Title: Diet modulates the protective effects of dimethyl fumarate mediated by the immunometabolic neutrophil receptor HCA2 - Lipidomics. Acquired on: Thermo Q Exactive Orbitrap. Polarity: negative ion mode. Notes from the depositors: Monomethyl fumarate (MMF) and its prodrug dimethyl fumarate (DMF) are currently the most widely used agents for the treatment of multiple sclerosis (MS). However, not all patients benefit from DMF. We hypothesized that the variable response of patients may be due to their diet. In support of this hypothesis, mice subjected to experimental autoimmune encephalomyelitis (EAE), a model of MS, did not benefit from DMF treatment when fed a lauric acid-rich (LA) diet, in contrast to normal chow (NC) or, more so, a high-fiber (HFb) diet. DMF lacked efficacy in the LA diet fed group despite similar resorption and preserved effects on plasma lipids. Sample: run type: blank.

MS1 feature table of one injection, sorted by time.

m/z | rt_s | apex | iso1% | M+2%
604.919 | 1903 | 2.5e4 | - | -
1039.816 | 1903 | 2.2e4 | - | -
780.878 | 1903 | 2.1e4 | - | -
380.885 | 1903 | 2.1e4 | - | -
1119.764 | 1903 | 1.8e4 | - | -
595.860 | 1903 | 1.8e4 | - | -
430.067 | 1903 | 1.6e4 | - | -
465.787 | 1903 | 1.6e4 | - | -
991.809 | 1906 | 2.2e4 | - | -
1286.772 | 1906 | 1.9e4 | - | -
808.837 | 1906 | 1.9e4 | - | -
883.647 | 1906 | 1.8e4 | - | -
1231.793 | 1907 | 2.3e4 | - | -
742.874 | 1907 | 2.2e4 | - | -
480.954 | 1907 | 1.8e4 | - | -
1084.814 | 1907 | 1.7e4 | - | -
1008.782 | 1907 | 1.6e4 | - | -
1025.855 | 1907 | 1.6e4 | - | -
569.854 | 1909 | 2.8e4 | - | -
1030.819 | 1909 | 2.6e4 | - | -
1055.786 | 1909 | 2.4e4 | - | -
908.779 | 1909 | 2.3e4 | - | -
954.807 | 1909 | 2.3e4 | - | -
634.889 | 1909 | 2.2e4 | - | -
767.869 | 1909 | 1.8e4 | - | -
740.848 | 1909 | 1.6e4 | - | -
970.828 | 1910 | 2.4e4 | - | -
1361.178 | 1910 | 1.9e4 | - | -
848.865 | 1910 | 1.9e4 | - | -
1139.809 | 1911 | 2.4e4 | - | -
1304.761 | 1911 | 2.2e4 | - | -
646.940 | 1911 | 1.8e4 | - | -
838.080 | 1911 | 1.8e4 | - | -
1285.764 | 1912 | 2.2e4 | - | -
812.567 | 1912 | 1.9e4 | - | -
929.334 | 1912 | 1.9e4 | - | -
662.381 | 1912 | 1.7e4 | - | -
498.142 | 1912 | 1.5e4 | - | -
1098.805 | 1914 | 2.7e4 | - | -
1155.930 | 1914 | 2.3e4 | - | -
1239.021 | 1914 | 2.2e4 | - | -
1462.707 | 1914 | 2.1e4 | - | -
760.862 | 1914 | 2.0e4 | - | -
957.868 | 1914 | 1.6e4 | - | -
1540.721 | 1915 | 2.5e4 | - | -
768.900 | 1915 | 2.4e4 | - | -
971.830 | 1915 | 2.3e4 | - | -
772.804 | 1915 | 2.2e4 | - | -
1166.795 | 1915 | 1.9e4 | - | -
763.492 | 1915 | 1.9e4 | - | -
1128.896 | 1915 | 1.8e4 | - | -
938.707 | 1915 | 1.6e4 | - | -
788.812 | 1915 | 1.5e4 | - | -
787.847 | 1917 | 2.6e4 | - | -
704.897 | 1917 | 2.3e4 | - | -
752.460 | 1917 | 2.2e4 | - | -
628.891 | 1917 | 2.1e4 | - | -
923.823 | 1917 | 2.1e4 | - | -
604.873 | 1917 | 2.0e4 | - | -
740.894 | 1917 | 1.9e4 | - | -
672.861 | 1917 | 1.8e4 | - | -
873.620 | 1917 | 1.8e4 | - | -
311.202 | 1917 | 1.8e4 | - | -
614.870 | 1917 | 1.6e4 | - | -
1124.767 | 1918 | 2.8e4 | - | -
1211.994 | 1918 | 2.5e4 | - | -
1112.822 | 1918 | 2.2e4 | - | -
430.067 | 1918 | 1.8e4 | - | -
719.860 | 1919 | 2.7e4 | - | -
731.835 | 1919 | 2.6e4 | - | -
1014.825 | 1919 | 2.5e4 | - | -
720.825 | 1919 | 2.4e4 | - | -
753.853 | 1919 | 2.2e4 | - | -
1279.087 | 1919 | 2.2e4 | - | -
876.866 | 1919 | 2.1e4 | - | -
1128.749 | 1919 | 2.1e4 | - | -
579.873 | 1919 | 2.0e4 | - | -
1476.728 | 1919 | 2.0e4 | - | -
804.817 | 1919 | 2.0e4 | - | -
778.494 | 1919 | 1.9e4 | - | -
900.839 | 1919 | 1.8e4 | - | -
265.148 | 1919 | 1.6e4 | - | -
1231.790 | 1921 | 2.4e4 | - | -
1333.143 | 1921 | 2.2e4 | - | -
1184.960 | 1921 | 2.1e4 | - | -
715.849 | 1921 | 2.1e4 | - | -
1138.929 | 1921 | 2.0e4 | - | -
594.883 | 1921 | 2.0e4 | - | -
1174.299 | 1921 | 1.9e4 | - | -
647.861 | 1921 | 1.9e4 | - | -
712.890 | 1921 | 1.9e4 | - | -
674.886 | 1921 | 1.8e4 | - | -
889.601 | 1921 | 1.8e4 | - | -
984.841 | 1921 | 1.7e4 | - | -
1095.817 | 1922 | 2.5e4 | - | -
855.835 | 1922 | 2.5e4 | - | -
906.069 | 1923 | 1.7e4 | - | -
1001.812 | 1925 | 2.5e4 | - | -
1432.779 | 1925 | 2.2e4 | - | -
380.885 | 1925 | 2.1e4 | - | -
